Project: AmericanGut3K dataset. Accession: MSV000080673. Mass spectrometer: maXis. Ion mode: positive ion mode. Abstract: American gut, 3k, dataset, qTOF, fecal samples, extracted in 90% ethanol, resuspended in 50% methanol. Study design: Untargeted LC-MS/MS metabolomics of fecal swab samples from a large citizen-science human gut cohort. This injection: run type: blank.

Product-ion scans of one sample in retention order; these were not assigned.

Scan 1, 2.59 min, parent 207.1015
207.0985 100
191.1032 8
164.0813 7
149.0624 7
111.0434 7
95.0456 6
171.1024 6
190.9479 6
202.0445 6
106.0272 5
193.1037 5
199.0681 5
91.0604 5
150.9764 5
149.0905 4
179.1017 4
152.9872 4
170.0901 4
151.0718 4
190.1677 4
153.0798 4
184.9570 4
143.9904 3

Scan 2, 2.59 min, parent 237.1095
237.1090 100
201.0936 12
127.8873 8
133.0845 8
195.1280 8
221.0813 7
190.0540 6
159.0988 6
95.0147 6
107.0486 6
151.1137 6
161.0568 5
183.1324 5
142.0584 5
137.0046 5
156.0598 5
219.8788 5
143.0032 4
213.9220 4
175.0511 4
99.0809 4
185.0440 4
123.0458 4
155.0214 4
153.0060 4
114.9534 3
219.0963 3
183.9132 3
131.9495 3

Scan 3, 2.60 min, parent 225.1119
225.1096 100
95.0477 10
165.0920 9
207.0991 9
167.1078 8
147.0781 6
191.1071 6
153.0537 6
209.1119 6
119.0833 5
207.1422 5
109.0628 5
95.0865 4
124.0872 4
102.0283 4
157.0143 4
137.0611 4
119.9834 4
173.0680 4
197.0331 4
125.0919 4
160.0763 3
207.0660 3
165.0344 3
85.0641 3
141.9924 3
149.0981 3
165.1308 3
189.0365 3
131.0143 3
98.0689 3
143.0469 3
197.0801 3
91.0530 3
123.0195 3
167.0595 3

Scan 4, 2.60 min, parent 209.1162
209.1139 100
133.0988 16
193.0894 14
124.0065 12
166.0536 11
146.0532 11
193.1215 11
135.0793 11
198.0934 10
113.0138 10
185.0654 10
170.9725 9
142.0902 9
103.0743 9
151.1106 9
153.0236 9
164.0918 9
143.0343 8
184.9551 8
197.0842 8
93.0706 8
99.0603 8
178.0850 8
128.0813 7
153.0505 7
117.0712 7
122.0628 7
173.0141 7
202.0338 7
153.0882 6
191.1408 6
115.0747 6
124.0912 6
175.0185 6
192.9624 6
207.0538 6

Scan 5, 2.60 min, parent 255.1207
255.1210 100
125.0234 26
181.0732 22
237.1473 20
206.1068 18
221.1331 17
239.1125 17
99.0418 15
183.1041 14
204.0728 13
237.1222 13
239.0270 12
248.1036 12
219.1297 12
135.0381 12
195.1033 12
251.0308 11
169.0548 11
173.0951 11
167.1083 10
236.1313 10
200.1025 10
192.0927 10
85.0652 9
115.0699 9
249.0374 9
138.0569 9
139.0459 9
149.0368 9
150.0630 9
237.0593 9
94.0727 8
197.0751 8
239.1423 8
89.0612 8
124.1118 8

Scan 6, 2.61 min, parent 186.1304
163.1155 100
167.1060 38
181.1260 34
145.1030 29
164.1160 15
186.1288 13
75.0251 13
121.1011 10
127.0949 7
79.0191 7
95.0162 6
113.0576 5
123.0847 5
149.0955 5
139.1099 5
169.0826 5
107.0531 5
107.0824 4
97.0620 4
77.0036 4
168.1121 4
95.0496 4
133.1044 4
151.0688 4
181.9503 4
182.1345 4
127.0731 3
133.0214 3
81.0347 3
150.0965 3
139.0245 3
153.0390 3
109.0643 3
121.0695 3
146.1076 3
163.0503 3

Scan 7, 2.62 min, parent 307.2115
305.1559 100
307.2124 89
171.0130 36
239.1153 23
223.1189 18
153.0038 11
155.0184 10
121.0073 8
154.0020 8
221.0813 7
138.0083 7
269.1327 7
137.0083 7
262.0442 7
289.1339 6
210.1867 6
100.9481 6
300.3008 6
222.0553 6
159.0917 5
224.1198 5
257.1590 5
118.9934 5
168.0653 5
183.1227 5
201.0929 5
122.0098 5
149.0645 5
177.0012 5
203.0552 5
229.0371 5
83.0849 5
179.0650 5
215.0687 5
289.1994 5
234.1235 5

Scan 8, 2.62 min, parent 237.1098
237.1071 100
201.1166 14
97.0662 12
201.0939 11
159.0830 11
177.0958 10
197.0586 10
152.0781 9
135.0527 9
219.1310 9
121.0709 8
170.1330 8
83.0837 8
121.0963 8
203.0329 8
76.0364 7
85.0645 7
124.1117 7
173.0632 7
78.0033 7
96.0846 7
105.0706 7
161.0900 7
191.0565 7
221.1501 7
109.1024 6
115.0345 6
139.0754 6
163.0767 6
203.0557 6
99.0417 6
203.1088 6
86.0975 6
154.0039 6
171.0097 6
193.0710 6

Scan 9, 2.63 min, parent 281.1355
281.1362 100
137.0528 22
150.0235 15
193.0622 12
253.0878 12
151.0959 11
210.1217 10
247.1674 10
209.0839 9
265.1837 9
89.0601 8
191.1163 8
207.0609 8
238.0935 8
154.0960 8
133.0259 7
209.1065 7
213.1136 7
261.0671 7
263.1352 7
279.0984 7
79.0562 7
189.0488 7
245.1526 7
107.0511 7
127.0706 7
139.0383 7
155.0044 7
208.1002 7
85.0630 7
183.0823 7
199.0774 6
259.0738 6
174.1004 6
247.1327 6
250.0286 6

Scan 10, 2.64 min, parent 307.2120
305.1590 100
307.2110 75
171.0146 34
153.0023 20
137.0083 18
239.1199 16
223.1161 11
289.1261 9
155.0177 8
207.1050 8
121.0118 7
224.1262 7
127.0761 6
287.2035 6
125.0953 5
153.0516 5
95.0472 5
240.1161 5
138.0155 5
197.1145 5
156.0206 5
298.8129 4
155.1135 4
221.1060 4
241.1060 4
191.0847 4
253.1316 4
251.1060 4
87.0436 4
223.0614 4
287.1004 4
201.0727 3
268.9890 3
141.0439 3
96.0915 3
107.0853 3

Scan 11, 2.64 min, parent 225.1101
225.1112 100
207.1010 16
207.1352 14
191.1096 12
223.0904 11
209.1179 11
97.0672 10
111.0793 10
95.0839 9
208.1017 8
209.1686 8
175.0616 7
201.0913 7
137.0762 7
99.0795 7
114.0637 7
215.0939 7
184.1381 6
77.0064 6
147.0707 6
109.0645 6
112.9830 6
141.9570 6
96.0174 5
159.0846 5
187.0420 5
91.0536 5
127.0734 5
169.0887 5
119.0824 5
123.0798 5
151.1120 5
190.0923 5
107.0488 5
135.0363 5
165.0818 5

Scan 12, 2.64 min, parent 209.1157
209.1134 100
175.0777 12
109.0647 11
175.0605 11
167.1062 8
123.0426 8
159.0860 8
125.0605 8
143.0495 7
166.0473 7
130.0406 7
114.9498 6
124.0026 6
157.0436 6
198.0807 6
135.0793 6
127.0571 6
142.0131 6
130.0095 6
158.0217 6
83.0851 6
126.9032 5
176.0833 5
81.0695 5
199.9146 5
207.0982 5
154.0471 5
154.0898 5
168.9830 5
190.0759 5
191.1451 5
203.0572 5
151.0730 4
169.1185 4
111.0427 4

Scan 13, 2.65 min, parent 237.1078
237.1095 100
141.0908 12
201.1082 11
157.0681 8
97.0642 7
134.0649 7
203.0933 7
219.0966 7
201.1347 7
209.0918 7
95.0856 6
195.1036 6
218.1682 6
215.0342 6
139.1116 6
135.0784 5
208.0405 5
79.0548 5
203.1266 5
221.1138 5
84.0454 5
137.1180 5
159.0858 5
174.0449 5
189.0742 5
119.0851 4
199.1699 4
221.0588 4
95.0183 4
183.0942 4
193.1172 4
80.0200 4
125.0275 4
155.0411 4

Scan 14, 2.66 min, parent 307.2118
305.1572 100
307.2116 34
171.0148 25
223.1182 20
121.0137 15
153.0061 14
137.0077 12
155.0174 11
172.0127 9
173.0125 8
239.1133 7
118.9964 6
289.1245 5
183.0327 5
217.1200 4
291.1966 4
224.1206 4
156.9960 4
289.1971 4
125.0978 3
158.9687 3
221.1175 3
239.0641 3
170.1064 3
141.0182 3
233.0529 3
304.8768 3
177.0923 3
206.0973 3
123.0577 2
283.0388 2
97.0270 2
153.0879 2
176.0984 2
211.0910 2
75.0229 2

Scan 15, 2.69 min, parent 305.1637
303.1773 100
171.0146 98
303.1043 55
153.0031 47
239.1137 41
137.0093 29
223.1163 22
113.0566 22
155.0193 16
269.1440 13
119.0009 12
159.0574 12
172.0155 12
166.9449 11
287.1917 10
155.0733 10
227.0659 10
151.0757 9
167.1053 9
87.0429 9
193.0888 9
175.0782 9
240.1151 9
215.1260 8
184.0582 8
183.0796 8
253.7370 8
183.9075 7
275.1482 7
156.0181 7
163.1135 7
194.9411 7
269.1780 7
235.9713 7
115.0747 7
251.0641 7

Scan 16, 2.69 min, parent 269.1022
267.1226 100
109.0651 98
159.0858 98
233.1146 84
251.1251 81
199.0929 76
150.1081 70
139.0760 69
149.0631 67
237.0786 66
79.0508 64
116.9603 60
221.1227 55
231.1031 55
211.1342 54
168.1490 52
141.0149 51
151.0738 51
99.0835 48
135.0805 48
95.0443 47
81.0347 45
111.0772 45
165.0390 45
237.1483 45
173.0333 43
125.0283 42
179.0731 42
243.0932 42
84.0457 41
115.0469 41
188.0970 40
108.0420 39
145.1048 39
157.0273 39
253.1363 39

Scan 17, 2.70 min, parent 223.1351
223.1315 100
205.1285 24
187.1123 20
165.0536 16
121.0642 15
126.0491 14
155.0384 12
204.1013 12
161.0861 11
196.0781 11
221.1094 11
207.0945 10
178.1238 10
135.0445 9
141.0215 9
170.0521 9
207.0591 9
151.0768 9
118.0442 9
140.0496 9
152.9917 9
157.0834 9
168.9861 9
171.0318 8
200.1025 8
99.0455 8
144.0821 8
176.0007 8
213.0992 8
127.0761 7
130.0745 7
139.0090 7
181.0871 7
193.0359 7
193.0905 7
167.0807 7

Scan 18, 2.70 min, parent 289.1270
289.1259 100
171.0131 28
223.1183 24
239.1140 19
137.0079 12
121.0159 8
153.0005 8
253.1448 7
155.0155 7
172.0150 6
224.1203 6
159.0839 6
139.0243 5
255.1216 5
240.1155 5
173.0207 4
122.0123 3
251.0662 3
83.0458 3
273.1913 3
287.1525 3
237.1161 3
81.0711 3
161.0978 3
181.0890 3
203.0476 3
163.1026 2
236.1580 2
196.0628 2
135.0437 2
191.9678 2
121.0596 2
138.0633 2
165.0456 2
251.1331 2
271.1142 2

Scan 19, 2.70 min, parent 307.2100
305.1581 100
307.2098 31
239.1158 13
121.0131 13
171.0138 12
153.0045 12
137.0107 9
223.1163 9
155.0168 8
173.0133 5
159.0811 5
241.1067 4
289.1990 4
149.0954 4
221.0976 4
140.0340 4
271.1133 4
143.0511 3
122.0128 3
141.0960 3
123.0100 3
192.0713 3
238.0891 3
224.1234 3
237.1151 3
213.1080 3
141.0580 2
229.1622 2
181.0405 2
208.1053 2
186.1028 2
187.0377 2
137.0576 2
157.0106 2
172.0722 2
127.0933 2

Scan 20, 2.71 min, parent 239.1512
171.0173 100
143.0612 81
221.1521 80
179.1062 78
109.0655 76
133.0871 64
133.1067 55
204.0813 54
174.9795 53
205.1200 53
161.0842 51
79.0555 50
147.0780 50
221.1136 47
149.0514 45
223.1711 45
137.0051 42
139.0746 41
165.0844 39
179.0726 39
237.0921 38
81.0727 36
105.0659 36
234.0674 36
142.0791 35
177.0898 35
163.1384 34
89.0563 32
99.0753 32
105.0340 32
125.0566 32
140.9958 32
148.1162 32
151.1122 32
153.0510 32
155.0185 32

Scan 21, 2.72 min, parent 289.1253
289.1253 100
171.0146 18
223.1181 17
239.1136 10
137.0089 7
121.0120 6
159.0855 5
240.1153 5
153.0019 4
155.0181 3
253.1451 3
225.1157 3
107.0831 3
95.0159 2
224.1168 2
245.0555 2
181.1262 2
172.0115 2
205.1029 2
111.0814 2
287.1538 2
221.1078 2
254.1444 2
154.0579 2
193.1189 2
237.1826 2
161.0786 1
269.1121 1
287.1138 1
133.0532 1
167.0223 1
213.1137 1
208.0328 1
245.1174 1
139.0267 1
176.0583 1

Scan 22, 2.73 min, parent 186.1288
163.1148 100
181.1259 42
145.1037 30
167.1046 17
186.1305 17
127.0936 16
149.0979 10
164.1165 10
75.0263 7
125.0977 7
139.1106 6
79.0218 5
123.0777 5
111.0808 5
99.0640 4
141.0896 4
107.0848 4
121.1006 4
168.1053 4
109.0637 4
93.0354 4
131.0504 3
113.0595 3
107.0502 3
127.0742 3
83.0847 3
125.0549 3
128.0977 3
85.0642 3
121.0670 3
97.0623 3
129.0466 3
181.9497 3
169.1048 2
176.0808 2
182.1188 2

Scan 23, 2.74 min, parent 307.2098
305.1542 100
171.0133 75
307.2124 75
239.1175 45
137.0070 43
153.0030 42
223.1169 34
121.0153 32
155.0164 23
173.0131 21
224.1182 14
290.1940 14
159.0836 13
87.0449 12
271.1245 12
119.0006 11
99.0442 11
221.1043 10
101.0593 10
218.1317 9
215.1107 8
175.0753 8
207.0900 8
131.0520 8
95.0802 8
150.0496 8
217.0996 7
248.0328 7
272.1421 7
292.9915 7
119.0827 7
95.0481 7
305.1119 7
89.0563 7
156.0494 7
185.1239 7

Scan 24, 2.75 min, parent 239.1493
89.0615 100
205.1278 56
154.0470 40
193.0934 38
193.1216 37
230.0824 37
137.0094 36
153.0006 36
161.0970 35
177.0328 33
203.1402 33
147.0473 32
221.1181 29
104.0789 28
161.0112 28
211.0183 28
167.0637 27
151.0762 26
177.0688 26
223.1299 26
114.0429 26
123.0428 26
125.0612 26
158.0296 26
195.1161 26
95.0808 25
95.0713 24
111.0439 24
136.0885 23
164.0331 23
97.0636 22
127.0774 22
133.0867 22
135.0140 22
159.1149 22
166.9927 22

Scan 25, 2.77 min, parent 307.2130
307.2114 100
171.0139 79
305.1591 39
137.0090 38
223.1173 28
155.0186 23
121.0124 22
153.0033 22
172.0148 12
289.1978 12
239.1121 11
221.0977 9
138.0067 7
119.0004 6
224.1126 6
173.0083 6
241.1173 6
155.1031 6
191.0705 5
287.1988 5
256.0986 5
137.0610 5
240.1081 5
162.0570 4
189.0156 4
117.0743 4
190.0577 4
156.8497 4
207.0828 4
191.0920 4
193.1199 4
195.1044 4
285.0532 4
156.0183 4
196.7936 4
253.1046 4

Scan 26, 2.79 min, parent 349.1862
349.1841 100
347.1629 4
295.1488 3
261.1001 3
132.1005 2
169.1219 2
347.1318 2
113.0585 2
137.0671 2
147.0471 2
250.1088 2
201.1275 2
179.8843 2
206.0847 2
115.9594 2
347.0680 2
267.1572 2
150.0862 2
199.0059 2
132.9612 2
195.0686 2
242.1079 2
303.0528 2
311.0269 2
198.0859 2
262.1518 2
129.9469 1
341.2431 1
119.0883 1
147.1157 1
185.0608 1
340.1387 1
187.0515 1
248.1005 1
263.1621 1
161.0960 1

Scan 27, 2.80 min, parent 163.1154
163.1140 100
79.0213 13
139.0529 11
85.9923 11
126.1014 11
150.0570 11
121.0515 11
148.0705 10
77.0042 10
113.0249 9
107.0713 9
127.0931 9
95.0135 8
107.0484 8
149.0685 8
95.0487 7
105.0685 7
139.9834 7
145.1024 6
138.9850 5

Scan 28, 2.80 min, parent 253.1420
253.1425 100
217.0913 28
235.1273 20
235.0989 17
85.0296 10
191.1034 10
129.0497 10
233.8412 10
175.1126 9
125.0187 9
183.1192 8
196.1272 7
93.0208 7
108.0172 7
194.9433 7
197.1310 7
205.0367 7
229.1303 7
165.0874 6
167.1102 6
219.1184 6
235.2116 6
88.9526 6
163.0766 6
212.0732 6
237.1472 6
97.0633 6
183.0855 6
211.1247 6
155.0033 6
172.0871 6
230.8764 6
237.1064 6
147.0971 5
151.0771 5
157.0894 5

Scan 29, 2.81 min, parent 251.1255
251.1247 100
115.0572 8
235.1323 6
149.0960 6
123.0412 5
124.8718 5
108.0521 5
235.1640 5
85.0280 5
229.0299 5
142.0325 5
152.0635 5
161.0422 5
221.0311 5
176.1171 4
205.1068 4
81.0686 4
132.0427 4
195.0252 4
187.0735 4
223.1188 4
232.0323 4
113.0605 4
140.9888 4
151.0417 4
162.0912 4
215.1045 4
215.1346 4
180.9474 4
199.0956 4
94.0723 4
99.0781 4
141.0592 4
244.9819 4
231.0886 4
233.1153 4

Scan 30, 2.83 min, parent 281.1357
281.1373 100
77.0049 14
183.0724 13
263.1224 11
125.0211 11
265.1779 10
279.1253 10
262.1466 10
93.0697 10
265.0825 10
95.0495 9
121.0647 9
174.0665 9
201.0997 9
83.0480 8
196.0736 8
147.0835 8
151.0737 8
171.0717 8
189.1011 7
205.1238 7
180.1243 7
247.0861 7
152.0792 6
209.0968 6
139.0719 6
181.0753 6
172.0474 6
237.1110 6
115.0884 6
149.0248 6
153.0496 6
171.0325 6
185.0611 6
185.0966 6
193.1129 6

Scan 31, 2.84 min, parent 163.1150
163.1139 100
139.9792 18
140.0677 16
145.1037 14
135.0877 13
107.0535 13
119.0468 12
103.0059 10
110.0411 10
107.0158 10
126.0205 10
140.0332 10
85.0987 10
75.0266 9
128.0473 8
139.0552 8
93.0708 8
127.0966 8
123.0365 8
150.9845 7
116.9718 7
133.9693 6
119.0861 5
147.0134 5

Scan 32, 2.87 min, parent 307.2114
307.2121 100
171.0133 92
137.0079 60
223.1179 53
155.0191 35
121.0136 35
153.0026 33
239.1106 25
157.0170 11
221.1041 11
291.1953 10
156.0204 9
224.1187 9
138.0156 9
173.0089 8
273.1151 8
118.9986 7
289.1968 7
287.1985 7
122.0126 6
277.1372 6
168.9874 6
290.1216 6
133.0960 6
159.0900 6
289.1710 6
137.0992 6
194.9441 6
229.1491 6
305.1597 6
203.1420 5
222.0975 5
97.0623 5
205.1081 5
115.0601 5
273.1594 5

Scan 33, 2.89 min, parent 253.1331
235.1335 100
81.0702 53
165.0508 53
237.1450 53
123.0779 52
99.0432 51
201.0955 50
217.1253 45
195.1363 42
179.1142 41
153.0509 40
181.0442 39
251.1237 38
219.1323 37
157.0692 35
161.0939 34
99.0769 34
172.0815 34
119.0833 33
160.0576 33
237.1154 33
133.1066 32
85.0207 31
165.0885 30
200.2032 30
201.1287 30
235.1649 29
176.0838 28
195.0980 28
135.0755 27
102.9479 25
108.0410 25
224.1137 25
231.1095 25
157.1028 24
192.0564 24

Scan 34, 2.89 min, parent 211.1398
99.0440 100
193.0848 83
135.0808 71
153.0919 69
151.1116 68
175.1118 67
193.1272 67
95.0819 62
109.0650 60
174.1034 57
97.0629 55
197.1098 54
159.0892 49
79.0539 48
105.0693 47
117.0828 46
81.0344 45
147.1147 44
111.0488 43
127.0576 43
111.0783 41
124.0442 41
204.0851 40
77.0051 38
85.0654 37
165.0700 37
169.0843 37
157.0489 36
85.0275 35
133.1004 35
198.0480 35
147.0820 34
107.0889 33
117.0696 33
152.1092 33
177.1301 33

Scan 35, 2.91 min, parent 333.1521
333.1505 100
331.1584 7
279.1597 7
315.1838 7
299.1297 7
297.1710 7
331.0918 5
143.0548 5
331.2001 5
189.0954 4
235.1340 4
175.1670 4
119.0843 4
236.0966 4
173.0661 4
247.0437 4
281.1765 4
153.0973 4
155.0162 4
215.1533 3
227.2004 3
150.0014 3
141.0968 3
177.0952 3
203.0915 3
320.1795 3
131.0523 3
159.0629 3
199.0970 3
261.0917 3
265.0472 3
288.0714 3
307.0412 3
315.2279 3
83.0491 3
262.9644 3

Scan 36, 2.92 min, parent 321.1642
321.1687 100
319.1510 29
247.1282 23
305.1382 18
171.1337 15
199.1312 13
301.1400 13
305.1756 13
187.0423 12
157.1001 12
173.1423 11
181.9615 11
244.0929 11
123.1169 11
285.1672 11
319.1081 11
110.0666 10
165.0693 10
179.0707 10
249.1784 10
135.0829 10
196.0759 10
275.1043 10
307.0776 10
127.1079 10
129.0563 10
161.0974 10
167.0199 10
301.2407 10
82.0283 9
143.0679 9
183.0961 9
213.0581 9
150.9734 9
158.0605 9
212.9670 9

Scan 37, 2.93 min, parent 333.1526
333.1512 100
109.0637 3
310.2152 3
308.2071 3
331.2148 3
243.0708 2
193.0698 2
227.1983 2
309.2132 2
153.0898 2
155.0190 2
188.9938 2
221.1467 2
285.0770 2
280.1627 2
297.1696 2
299.1455 2
313.1396 2
207.1013 2
239.1116 2
123.0411 2
225.1075 2
144.0639 2
151.1016 2
155.0707 2
260.1347 2
262.1392 2
317.2063 2
202.0764 1
279.1638 1
331.1690 1
247.1502 1
315.0706 1
315.1638 1
199.1481 1
219.0896 1

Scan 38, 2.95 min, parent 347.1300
347.1304 100
230.9968 20
283.0915 15
185.0988 12
275.1187 11
171.1025 10
201.0940 10
214.9993 10
337.1515 10
171.0090 9
169.0862 9
145.0662 9
138.9904 8
185.0763 8
261.1023 8
293.2057 8
345.1387 8
345.1185 8
151.1142 8
153.0020 7
192.0945 7
299.0974 7
155.1077 7
158.0468 7
237.0412 7
300.1556 6
311.1389 6
327.1674 6
163.0716 6
245.1034 6
132.0829 6
189.0407 6
129.1023 6
133.0631 6
194.0994 6
291.0287 6

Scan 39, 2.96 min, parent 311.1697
89.0607 100
283.1772 94
309.2062 90
133.0871 85
309.1637 80
309.1318 54
151.0715 34
225.1182 28
295.1510 28
271.0482 27
291.1940 26
177.1177 26
293.1382 26
125.0572 25
226.1175 23
235.0818 23
292.2055 23
197.0788 23
165.0451 22
195.1139 21
237.1000 21
155.0695 20
133.0684 20
165.0869 20
147.0854 19
284.1802 19
153.0052 18
171.9906 18
281.2744 18
205.1070 18
153.0582 17
157.0691 17
267.1197 17
291.0713 17
173.0152 16
156.0613 15

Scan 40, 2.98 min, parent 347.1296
347.1311 100
275.1106 15
307.2182 9
183.0974 7
311.1820 7
127.0726 6
141.0922 6
185.0940 5
293.1373 5
171.0118 5
247.1187 5
260.0986 4
264.1517 4
188.1041 4
283.0973 4
329.1949 4
103.0421 4
121.0223 4
319.1464 4
330.1139 4
178.8702 4
237.1176 4
293.2171 4
120.0909 4
199.0975 4
111.1174 4
197.0851 3
205.0690 3
308.2229 3
327.1667 3
209.1095 3
232.0301 3
240.0890 3
268.1628 3
273.1876 3
313.6839 3
